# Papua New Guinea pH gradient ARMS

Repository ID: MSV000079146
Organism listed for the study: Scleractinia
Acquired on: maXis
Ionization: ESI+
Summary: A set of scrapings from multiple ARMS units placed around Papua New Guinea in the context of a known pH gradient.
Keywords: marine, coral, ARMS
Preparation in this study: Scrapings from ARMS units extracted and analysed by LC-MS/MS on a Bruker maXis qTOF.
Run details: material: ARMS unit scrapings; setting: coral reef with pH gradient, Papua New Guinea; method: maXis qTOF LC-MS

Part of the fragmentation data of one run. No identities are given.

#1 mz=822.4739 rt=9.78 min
130.993 (56), 158.964 (58), 226.949 (100), 228.954 (44), 242.931 (43), 336.923 (36), 362.914 (69), 401.932 (41), 455.309 (45), 464.889 (42), 472.901 (37), 479.908 (37), 511.916 (36), 554.902 (36), 608.876 (55), 662.881 (36), 740.858 (36), 742.912 (36)

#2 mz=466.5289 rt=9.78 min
107.970 (48), 128.956 (47), 129.993 (44), 130.964 (57), 158.963 (100), 162.943 (63), 198.960 (45), 220.952 (31), 226.951 (72), 270.988 (53), 329.242 (55), 333.186 (32), 407.228 (40), 420.675 (35), 459.690 (21), 461.236 (32), 464.310 (37), 464.452 (25)

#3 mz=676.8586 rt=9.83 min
158.965 (15), 200.956 (33), 226.950 (83), 294.948 (15), 336.929 (100), 362.936 (22), 381.915 (13), 402.942 (13), 404.916 (74), 469.930 (13), 472.899 (35), 472.937 (16), 483.288 (15), 498.901 (14), 526.317 (15), 540.887 (31), 542.892 (13), 608.863 (18)

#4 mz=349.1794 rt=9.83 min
158.962 (10), 216.151 (16), 291.117 (6), 345.123 (5), 347.172 (7), 347.256 (15), 349.182 (100)

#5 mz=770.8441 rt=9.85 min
158.963 (7), 226.952 (100), 228.955 (5), 265.958 (6), 293.137 (6), 294.941 (12), 362.930 (67), 363.931 (11), 393.316 (6), 404.912 (7), 430.918 (30), 448.351 (6), 496.995 (6), 498.895 (9), 501.887 (6), 624.893 (6), 705.357 (8), 733.978 (6)

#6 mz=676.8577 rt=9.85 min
158.968 (13), 174.936 (14), 200.950 (21), 219.137 (15), 226.951 (59), 266.177 (13), 336.927 (100), 362.918 (13), 401.936 (20), 404.916 (59), 430.834 (14), 430.913 (22), 456.836 (13), 472.901 (40), 474.902 (14), 514.894 (13), 515.917 (14), 608.871 (16)

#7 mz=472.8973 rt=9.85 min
129.986 (15), 158.963 (46), 159.962 (16), 172.110 (21), 174.954 (14), 200.950 (100), 226.955 (21), 227.956 (17), 242.056 (15), 242.921 (20), 263.165 (20), 265.956 (17), 271.161 (20), 277.142 (13), 433.350 (12), 470.424 (15), 471.240 (22), 471.336 (51)

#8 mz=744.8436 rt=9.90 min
158.967 (28), 226.955 (41), 227.092 (13), 227.956 (12), 242.930 (12), 265.971 (15), 294.940 (16), 311.932 (14), 336.932 (19), 362.932 (16), 363.907 (12), 401.946 (18), 404.917 (43), 430.912 (18), 472.905 (100), 540.899 (18), 608.882 (20), 679.385 (13)

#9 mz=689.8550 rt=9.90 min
158.963 (29), 198.954 (17), 200.955 (17), 226.951 (100), 294.943 (19), 336.924 (22), 362.927 (23), 420.890 (17), 421.892 (21), 430.917 (33), 514.884 (23), 540.897 (24), 557.870 (18), 566.904 (18), 608.870 (24), 619.275 (20), 619.534 (24), 676.898 (18)

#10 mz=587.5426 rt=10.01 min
158.963 (16), 200.949 (31), 226.955 (24), 242.929 (13), 269.952 (14), 294.933 (18), 336.931 (27), 338.930 (17), 363.958 (21), 381.061 (15), 385.104 (21), 404.910 (14), 430.911 (14), 453.174 (13), 472.894 (18), 498.902 (15), 580.816 (14), 587.543 (100)

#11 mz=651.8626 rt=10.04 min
129.990 (12), 135.053 (13), 158.966 (18), 174.930 (13), 200.948 (12), 226.951 (100), 227.963 (13), 240.902 (12), 243.945 (15), 265.956 (30), 279.119 (13), 310.928 (18), 311.923 (12), 362.930 (21), 378.919 (13), 540.912 (12), 617.876 (15), 649.451 (17)

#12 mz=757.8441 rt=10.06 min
158.963 (23), 216.919 (16), 226.952 (100), 288.110 (18), 294.936 (35), 294.971 (16), 336.931 (18), 404.911 (16), 420.876 (33), 472.898 (43), 488.887 (27), 556.871 (29), 566.871 (19), 619.412 (19), 621.891 (21), 634.887 (16), 700.792 (20), 744.914 (18)

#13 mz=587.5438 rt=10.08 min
93.899 (14), 129.965 (26), 158.936 (66), 178.096 (17), 200.918 (42), 209.154 (19), 226.912 (100), 232.851 (15), 265.924 (18), 281.128 (21), 319.104 (15), 362.866 (17), 374.131 (15), 385.100 (13), 415.161 (18), 420.085 (16), 478.802 (20), 563.659 (26)

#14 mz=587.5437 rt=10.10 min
137.038 (70), 158.918 (49), 200.898 (100), 226.895 (100), 244.858 (58), 265.892 (64), 294.860 (80), 325.060 (51), 333.858 (51), 336.842 (96), 342.984 (48), 362.836 (57), 404.804 (64), 444.362 (49), 517.732 (49), 519.137 (57), 568.162 (51), 585.752 (53)

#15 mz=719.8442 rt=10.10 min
90.950 (18), 158.925 (37), 226.892 (100), 226.922 (27), 243.878 (28), 270.907 (29), 294.862 (18), 311.845 (38), 312.747 (17), 362.836 (49), 380.812 (20), 404.811 (28), 447.797 (32), 450.807 (16), 469.818 (16), 524.733 (16), 622.831 (21), 686.268 (17)

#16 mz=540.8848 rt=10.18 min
70.969 (10), 129.985 (11), 130.991 (11), 132.988 (16), 140.962 (14), 158.963 (12), 197.979 (12), 198.962 (11), 200.950 (100), 201.955 (13), 226.953 (21), 243.933 (10), 245.945 (11), 259.116 (11), 265.968 (15), 268.946 (13), 317.931 (10), 378.924 (13)

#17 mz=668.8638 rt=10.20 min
226.950 (100), 243.191 (20), 251.113 (21), 265.956 (18), 294.943 (20), 299.121 (23), 336.929 (20), 362.927 (60), 364.932 (21), 394.880 (19), 397.241 (17), 401.944 (19), 404.916 (21), 430.910 (49), 465.090 (21), 490.859 (17), 498.913 (19), 600.395 (17)

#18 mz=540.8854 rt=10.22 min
106.952 (11), 129.988 (20), 135.003 (11), 158.046 (9), 158.965 (19), 172.982 (10), 184.950 (11), 200.950 (100), 226.949 (18), 283.276 (9), 336.070 (9), 336.855 (9), 337.835 (12), 385.248 (10), 406.904 (10), 427.158 (9), 437.204 (10), 538.426 (9)

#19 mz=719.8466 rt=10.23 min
90.975 (23), 174.943 (20), 226.950 (100), 242.923 (26), 243.936 (23), 265.955 (33), 308.015 (22), 311.002 (20), 311.930 (28), 336.933 (26), 354.879 (17), 362.930 (53), 378.906 (26), 379.917 (37), 391.980 (18), 448.936 (18), 649.559 (23), 676.873 (18)

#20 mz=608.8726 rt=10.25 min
107.964 (14), 142.936 (15), 150.125 (14), 158.962 (37), 200.949 (67), 201.951 (25), 226.949 (40), 242.918 (14), 265.958 (23), 336.927 (100), 362.926 (22), 380.926 (14), 403.945 (16), 404.913 (26), 405.863 (16), 472.892 (33), 500.420 (16), 605.447 (15)

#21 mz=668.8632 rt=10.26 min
158.961 (18), 200.947 (17), 226.948 (100), 230.932 (17), 362.924 (55), 363.917 (19), 394.876 (18), 430.915 (35), 447.937 (18), 463.203 (15), 498.897 (40), 502.867 (21), 536.076 (16), 566.890 (48), 573.168 (17), 660.134 (15), 667.127 (15), 667.338 (20)

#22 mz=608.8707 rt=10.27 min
158.961 (14), 200.948 (100), 226.948 (41), 239.959 (13), 265.952 (17), 294.939 (12), 333.947 (12), 336.923 (73), 351.217 (11), 362.922 (18), 404.917 (35), 430.902 (21), 447.899 (12), 472.910 (11), 511.916 (11), 514.900 (13), 525.300 (12), 582.843 (12)

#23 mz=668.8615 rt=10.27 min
158.963 (27), 160.966 (16), 163.030 (18), 200.954 (20), 226.949 (100), 227.957 (17), 243.941 (16), 252.142 (15), 273.102 (14), 294.941 (25), 362.926 (52), 404.907 (15), 430.915 (40), 447.917 (18), 498.905 (43), 566.885 (17), 634.882 (31), 635.894 (18)

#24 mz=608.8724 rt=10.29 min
132.887 (8), 158.963 (19), 159.963 (10), 179.139 (8), 200.950 (100), 217.940 (8), 226.950 (42), 230.932 (7), 249.159 (10), 252.993 (8), 265.960 (29), 267.963 (9), 268.942 (10), 336.925 (14), 362.907 (11), 404.923 (10), 417.331 (8), 606.899 (9)

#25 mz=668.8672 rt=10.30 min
158.967 (10), 226.950 (100), 227.947 (12), 229.227 (10), 232.899 (9), 294.929 (10), 336.935 (10), 362.923 (48), 369.207 (10), 399.124 (10), 404.922 (10), 430.916 (44), 498.893 (18), 499.904 (9), 544.873 (10), 566.891 (13), 634.852 (16), 634.891 (10)

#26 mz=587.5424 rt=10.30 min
158.960 (25), 200.951 (26), 200.968 (15), 226.947 (100), 229.040 (18), 265.961 (33), 294.127 (15), 315.118 (15), 336.929 (46), 362.932 (19), 364.932 (15), 380.889 (19), 396.873 (18), 401.928 (15), 430.924 (26), 536.884 (18), 577.303 (15), 587.548 (99)

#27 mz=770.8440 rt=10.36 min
158.961 (8), 200.951 (5), 216.913 (5), 226.916 (5), 226.949 (100), 228.964 (5), 294.939 (14), 362.925 (43), 364.917 (5), 364.959 (5), 430.916 (29), 430.984 (5), 447.921 (6), 498.891 (10), 499.911 (9), 502.874 (5), 566.896 (6), 701.416 (5)

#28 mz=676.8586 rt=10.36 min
158.963 (19), 193.057 (13), 200.951 (15), 226.949 (29), 227.947 (11), 242.925 (12), 265.958 (14), 294.935 (11), 336.925 (100), 337.927 (13), 362.925 (19), 404.911 (27), 405.918 (13), 471.945 (10), 472.903 (31), 498.906 (10), 590.910 (10), 613.537 (11)

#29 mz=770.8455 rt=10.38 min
158.965 (26), 197.216 (4), 218.919 (4), 226.950 (100), 227.963 (10), 275.017 (5), 294.940 (18), 296.944 (4), 362.927 (42), 363.926 (7), 430.917 (40), 498.912 (12), 502.875 (4), 503.893 (6), 505.874 (4), 567.909 (4), 634.804 (5), 707.246 (4)

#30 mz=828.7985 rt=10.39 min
226.948 (100), 242.925 (17), 263.135 (22), 362.931 (37), 420.877 (24), 430.917 (41), 447.909 (27), 498.897 (16), 542.925 (20), 554.908 (17), 556.870 (20), 557.940 (16), 558.880 (16), 692.831 (16), 696.028 (16), 697.053 (17), 825.701 (27), 826.697 (29)

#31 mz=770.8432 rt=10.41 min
158.964 (17), 226.951 (100), 227.956 (11), 294.938 (38), 362.928 (56), 363.929 (8), 364.922 (10), 430.913 (53), 432.910 (9), 433.059 (7), 435.173 (6), 498.901 (24), 514.917 (6), 624.856 (6), 634.889 (9), 702.899 (6), 766.926 (7), 767.510 (7)

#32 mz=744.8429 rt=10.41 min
158.963 (32), 226.953 (100), 228.960 (18), 265.965 (28), 270.983 (17), 336.924 (33), 337.950 (15), 362.924 (23), 401.941 (19), 404.916 (29), 430.921 (16), 469.930 (37), 472.910 (42), 540.885 (21), 546.871 (15), 608.877 (18), 673.879 (17), 741.750 (16)

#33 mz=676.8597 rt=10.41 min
54.913 (24), 175.033 (29), 200.952 (25), 226.951 (93), 232.905 (22), 242.929 (26), 265.961 (39), 277.221 (20), 336.927 (100), 362.923 (20), 401.931 (32), 404.914 (97), 470.945 (20), 472.906 (64), 498.881 (24), 540.889 (20), 566.910 (27), 634.914 (31)

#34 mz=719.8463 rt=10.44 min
158.963 (29), 173.082 (12), 200.951 (12), 226.950 (100), 242.924 (32), 242.951 (19), 243.939 (21), 265.959 (44), 329.169 (13), 336.929 (17), 378.921 (36), 379.919 (16), 404.923 (13), 430.914 (21), 538.337 (14), 540.894 (14), 572.845 (13), 673.895 (12)

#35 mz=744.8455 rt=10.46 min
158.963 (22), 226.951 (100), 237.146 (16), 297.951 (16), 336.923 (41), 362.928 (32), 404.910 (57), 405.929 (18), 430.918 (35), 469.927 (40), 472.901 (26), 474.906 (26), 516.911 (16), 537.155 (17), 540.895 (25), 566.881 (35), 605.928 (25), 608.879 (20)

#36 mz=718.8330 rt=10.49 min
135.034 (14), 226.947 (100), 239.961 (15), 243.933 (16), 265.957 (17), 362.923 (28), 375.930 (19), 379.912 (16), 406.982 (16), 430.910 (26), 439.235 (14), 446.890 (26), 447.902 (24), 498.898 (28), 511.914 (24), 581.925 (16), 582.870 (23), 716.130 (18)

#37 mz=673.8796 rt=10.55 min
158.963 (23), 200.952 (100), 226.950 (87), 228.966 (13), 242.917 (13), 246.178 (15), 265.960 (33), 277.171 (15), 294.935 (25), 303.195 (14), 333.963 (13), 336.930 (38), 426.079 (13), 436.161 (13), 471.394 (13), 472.905 (15), 515.888 (13), 531.092 (13)

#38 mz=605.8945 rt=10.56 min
129.989 (19), 135.005 (14), 158.966 (23), 164.914 (13), 200.953 (100), 221.971 (12), 226.951 (62), 265.929 (13), 265.966 (16), 295.273 (12), 305.963 (14), 362.915 (14), 417.988 (12), 441.239 (13), 450.962 (11), 472.921 (12), 558.168 (16), 603.544 (16)

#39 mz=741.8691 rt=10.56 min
129.986 (16), 189.014 (16), 200.952 (34), 226.952 (100), 242.926 (29), 249.157 (18), 265.958 (32), 266.020 (17), 311.923 (15), 336.926 (65), 336.977 (15), 377.256 (14), 404.912 (25), 404.919 (35), 430.928 (19), 469.929 (14), 583.905 (16), 632.961 (14)

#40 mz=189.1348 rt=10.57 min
93.072 (13), 131.957 (11), 134.095 (100), 135.098 (20), 144.075 (19), 146.093 (13), 147.089 (13), 148.104 (11), 149.120 (34), 159.101 (12), 160.119 (10), 161.128 (14), 168.059 (18), 172.114 (14), 173.105 (16), 175.121 (8)

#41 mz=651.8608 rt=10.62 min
158.965 (58), 174.939 (18), 198.996 (16), 200.953 (17), 226.952 (100), 242.924 (16), 243.945 (19), 265.960 (37), 275.108 (23), 310.928 (23), 336.920 (29), 336.949 (18), 404.907 (23), 487.339 (17), 496.325 (16), 570.842 (16), 600.841 (19), 649.420 (21)

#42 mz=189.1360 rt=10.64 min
107.078 (22), 108.906 (17), 118.074 (13), 132.081 (17), 134.096 (100), 146.096 (15), 148.114 (24), 149.119 (55), 151.129 (15), 159.092 (16), 160.103 (15), 161.114 (17), 171.106 (13), 173.098 (18), 174.113 (16), 174.139 (14), 175.131 (14), 189.135 (15)

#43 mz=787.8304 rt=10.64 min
124.092 (15), 158.966 (35), 207.175 (14), 216.923 (13), 226.954 (100), 227.961 (22), 228.954 (13), 242.934 (24), 243.940 (20), 311.925 (28), 355.189 (17), 362.924 (14), 378.920 (18), 379.915 (16), 447.964 (13), 473.919 (13), 719.477 (13), 744.851 (21)

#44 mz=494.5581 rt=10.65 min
90.975 (22), 158.966 (100), 216.918 (22), 226.951 (26), 231.131 (20), 244.076 (13), 257.271 (25), 263.124 (21), 289.107 (21), 295.052 (17), 323.160 (14), 336.807 (14), 378.267 (22), 440.292 (22), 451.369 (18), 464.306 (19), 483.651 (15), 490.001 (21)

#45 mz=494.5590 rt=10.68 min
158.963 (33), 179.103 (17), 183.105 (10), 200.946 (9), 216.920 (10), 219.092 (11), 223.099 (14), 226.954 (15), 227.954 (13), 289.065 (9), 321.865 (9), 357.145 (11), 380.320 (12), 450.130 (9), 453.260 (11), 457.426 (13), 460.286 (14), 494.565 (100)

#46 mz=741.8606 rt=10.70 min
158.962 (19), 174.937 (21), 195.092 (20), 200.950 (36), 226.951 (60), 265.959 (65), 294.938 (18), 306.937 (19), 333.943 (21), 336.925 (100), 347.135 (19), 380.167 (19), 401.936 (61), 404.911 (33), 430.922 (22), 434.881 (18), 446.899 (22), 472.897 (18)

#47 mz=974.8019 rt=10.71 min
90.981 (14), 218.918 (12), 226.950 (58), 242.926 (11), 294.941 (23), 362.928 (41), 404.937 (12), 430.913 (100), 494.569 (13), 498.899 (58), 550.810 (11), 566.888 (77), 568.903 (12), 632.776 (15), 634.881 (26), 702.872 (24), 770.848 (24), 770.885 (15)

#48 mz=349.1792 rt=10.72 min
107.049 (16), 109.102 (17), 110.976 (7), 112.035 (8), 218.038 (9), 237.117 (13), 334.152 (14), 347.166 (17), 347.243 (12), 349.183 (100)

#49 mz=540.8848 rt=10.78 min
129.991 (27), 135.009 (14), 136.011 (12), 140.958 (12), 158.962 (31), 197.986 (14), 200.953 (100), 209.092 (14), 228.957 (17), 239.089 (14), 243.934 (16), 263.132 (12), 266.956 (14), 270.977 (14), 277.178 (18), 336.930 (22), 465.211 (12), 502.494 (13)

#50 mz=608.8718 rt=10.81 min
107.966 (14), 129.991 (14), 131.986 (17), 158.962 (40), 163.146 (15), 200.953 (100), 226.951 (41), 243.017 (15), 265.965 (23), 270.994 (14), 336.927 (22), 337.925 (13), 339.064 (16), 375.948 (13), 378.914 (14), 379.914 (16), 570.319 (15), 576.381 (14)

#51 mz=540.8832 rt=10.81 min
129.988 (31), 158.964 (17), 198.991 (12), 200.952 (100), 226.952 (54), 227.962 (11), 265.962 (40), 267.969 (12), 270.978 (14), 294.933 (21), 336.928 (57), 338.972 (12), 362.921 (16), 367.152 (12), 446.928 (13), 456.321 (12), 518.987 (12), 538.601 (15)

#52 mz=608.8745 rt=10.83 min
134.999 (23), 147.995 (20), 158.959 (24), 174.934 (17), 197.107 (20), 197.974 (16), 200.951 (100), 270.982 (20), 336.925 (47), 336.993 (18), 337.937 (33), 362.922 (26), 401.938 (30), 447.908 (28), 461.061 (20), 469.915 (28), 473.892 (17), 590.136 (22)

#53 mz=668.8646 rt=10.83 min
125.940 (18), 158.962 (25), 226.949 (100), 227.956 (17), 256.966 (16), 294.941 (28), 362.922 (76), 393.305 (22), 394.876 (18), 409.158 (17), 430.911 (80), 451.310 (15), 465.134 (15), 498.902 (16), 566.907 (25), 568.908 (14), 634.878 (22), 654.869 (19)

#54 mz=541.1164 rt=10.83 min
129.992 (17), 134.998 (10), 158.964 (17), 197.977 (9), 200.952 (59), 201.956 (8), 226.950 (11), 242.925 (10), 265.963 (10), 266.275 (9), 277.163 (10), 332.863 (9), 336.918 (9), 353.182 (11), 362.848 (8), 362.875 (11), 376.099 (10), 541.120 (100)

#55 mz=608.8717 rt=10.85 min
158.966 (29), 200.960 (81), 201.968 (18), 226.959 (80), 242.936 (18), 265.972 (27), 266.978 (26), 270.984 (23), 294.955 (30), 336.937 (100), 337.107 (20), 362.930 (23), 401.947 (37), 403.087 (18), 404.933 (45), 405.923 (18), 430.940 (29), 447.929 (19)

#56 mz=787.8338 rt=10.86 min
158.964 (50), 216.944 (19), 226.958 (100), 243.945 (16), 265.964 (17), 310.928 (19), 347.271 (16), 362.934 (23), 401.943 (26), 415.209 (17), 422.893 (26), 430.924 (25), 447.920 (34), 472.914 (21), 488.885 (18), 566.902 (24), 649.437 (18), 786.034 (18)

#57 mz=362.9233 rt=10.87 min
92.991 (10), 150.140 (21), 158.980 (100), 214.074 (15), 226.975 (41), 230.079 (14), 231.094 (19), 251.172 (11)

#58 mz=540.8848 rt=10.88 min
107.992 (10), 122.078 (11), 135.017 (8), 150.148 (10), 158.978 (17), 197.991 (9), 200.971 (100), 201.060 (12), 202.972 (8), 226.973 (15), 237.089 (9), 242.957 (11), 271.004 (9), 299.181 (9), 324.183 (13), 362.239 (9), 371.176 (10), 430.950 (9)

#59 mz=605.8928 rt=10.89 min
123.052 (10), 131.002 (11), 158.976 (28), 197.988 (21), 200.969 (100), 226.973 (24), 227.009 (14), 227.973 (14), 235.154 (16), 265.988 (42), 298.947 (11), 332.017 (15), 334.997 (11), 362.966 (15), 379.942 (11), 405.250 (11), 515.940 (10), 570.431 (10)

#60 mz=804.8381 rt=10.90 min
158.989 (35), 226.988 (100), 227.995 (31), 362.989 (32), 379.971 (13), 404.991 (14), 430.982 (54), 463.955 (15), 466.286 (13), 498.975 (27), 566.980 (25), 598.932 (23), 600.954 (14), 635.971 (13), 669.316 (14), 702.969 (21), 770.975 (28), 771.026 (23)

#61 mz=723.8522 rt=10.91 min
130.008 (17), 174.968 (16), 216.948 (21), 226.984 (100), 294.980 (26), 430.977 (66), 432.996 (21), 448.014 (17), 469.990 (18), 498.988 (17), 566.976 (18), 608.989 (19), 634.975 (20), 635.991 (17), 663.098 (17), 686.548 (24), 721.584 (26), 721.732 (21)

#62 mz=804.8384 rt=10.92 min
158.989 (41), 226.986 (100), 227.990 (12), 231.105 (11), 294.988 (12), 362.984 (26), 394.936 (16), 430.978 (49), 473.000 (12), 513.069 (12), 530.956 (13), 534.974 (11), 566.971 (28), 609.020 (17), 634.972 (15), 640.305 (15), 702.976 (47), 801.840 (14)

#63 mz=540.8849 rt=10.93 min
48.915 (10), 69.002 (9), 130.008 (14), 158.992 (19), 198.005 (33), 199.009 (10), 200.981 (100), 201.016 (10), 226.985 (21), 266.009 (13), 267.010 (10), 279.159 (14), 307.198 (9), 312.943 (9), 336.981 (10), 374.174 (11), 442.286 (9), 539.287 (11)

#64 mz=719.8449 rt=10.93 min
226.985 (100), 227.986 (12), 229.001 (13), 242.966 (16), 266.004 (12), 279.185 (11), 294.218 (15), 294.977 (15), 310.970 (17), 363.077 (14), 378.974 (30), 430.983 (20), 447.976 (23), 470.001 (19), 516.990 (12), 559.972 (12), 603.207 (11), 686.550 (14)

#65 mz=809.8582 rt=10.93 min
61.026 (20), 158.981 (32), 226.984 (100), 266.003 (44), 317.150 (20), 336.981 (30), 362.987 (39), 391.306 (21), 402.003 (21), 404.976 (43), 430.985 (29), 470.000 (24), 471.268 (21), 472.986 (20), 490.974 (21), 566.993 (21), 647.968 (21), 650.959 (26)

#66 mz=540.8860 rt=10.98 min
135.002 (18), 158.973 (32), 175.971 (14), 200.959 (100), 202.962 (19), 226.957 (57), 227.962 (15), 228.960 (15), 242.926 (50), 243.936 (22), 265.972 (46), 270.991 (20), 300.333 (21), 311.929 (18), 336.944 (39), 430.932 (14), 537.497 (14), 538.619 (17)

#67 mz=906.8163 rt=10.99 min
158.962 (14), 226.948 (61), 362.925 (56), 363.928 (10), 430.914 (100), 431.915 (11), 432.912 (10), 498.900 (43), 499.904 (19), 531.485 (7), 556.877 (8), 566.891 (42), 572.599 (7), 634.890 (32), 702.878 (7), 704.866 (8), 770.853 (16), 902.744 (8)

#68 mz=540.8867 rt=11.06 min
129.987 (46), 158.960 (22), 197.973 (28), 200.805 (20), 200.952 (100), 201.957 (15), 226.951 (49), 242.917 (17), 265.965 (32), 268.940 (14), 271.098 (17), 309.199 (14), 336.911 (20), 338.909 (14), 427.243 (19), 498.374 (14), 501.369 (15), 525.242 (15)

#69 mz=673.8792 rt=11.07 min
129.985 (17), 158.962 (31), 197.976 (27), 200.953 (100), 226.950 (95), 265.963 (49), 266.965 (18), 268.953 (17), 333.941 (17), 336.218 (15), 336.925 (35), 388.314 (19), 401.934 (18), 411.862 (19), 439.890 (17), 446.909 (21), 472.921 (17), 649.420 (15)

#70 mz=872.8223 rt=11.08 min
158.959 (31), 226.953 (100), 294.938 (19), 295.934 (18), 362.916 (24), 362.943 (36), 401.939 (24), 430.917 (43), 490.885 (19), 498.895 (40), 566.894 (22), 605.893 (22), 632.921 (17), 634.870 (22), 645.500 (25), 666.865 (19), 702.875 (22), 702.899 (24)

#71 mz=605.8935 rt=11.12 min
129.984 (25), 137.057 (15), 197.977 (16), 200.951 (100), 225.068 (15), 226.951 (67), 228.957 (13), 242.954 (13), 265.964 (34), 270.973 (13), 277.181 (12), 310.940 (18), 336.925 (34), 405.934 (17), 453.162 (14), 473.155 (14), 480.861 (13), 544.286 (14)

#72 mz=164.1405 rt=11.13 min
91.053 (7), 95.071 (9), 106.067 (10), 107.075 (26), 117.061 (10), 119.075 (8), 120.081 (39), 121.087 (8), 132.081 (9), 134.096 (100), 135.105 (51), 136.111 (21), 146.099 (8), 148.112 (19), 149.119 (28), 150.158 (2), 162.126 (7), 164.143 (13)

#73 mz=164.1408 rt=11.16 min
105.044 (9), 107.078 (10), 108.077 (8), 120.081 (21), 121.090 (11), 122.093 (8), 131.086 (11), 132.082 (12), 133.083 (12), 134.095 (67), 135.103 (100), 135.131 (12), 136.109 (16), 137.117 (7), 148.109 (19), 149.117 (18), 155.065 (11), 164.142 (49)

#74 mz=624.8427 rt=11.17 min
140.958 (16), 144.996 (18), 200.952 (29), 203.052 (16), 216.923 (56), 218.920 (24), 219.931 (14), 226.950 (100), 227.954 (13), 243.947 (13), 265.958 (13), 302.975 (14), 336.928 (36), 353.916 (14), 355.892 (16), 362.925 (22), 437.175 (20), 472.892 (14)
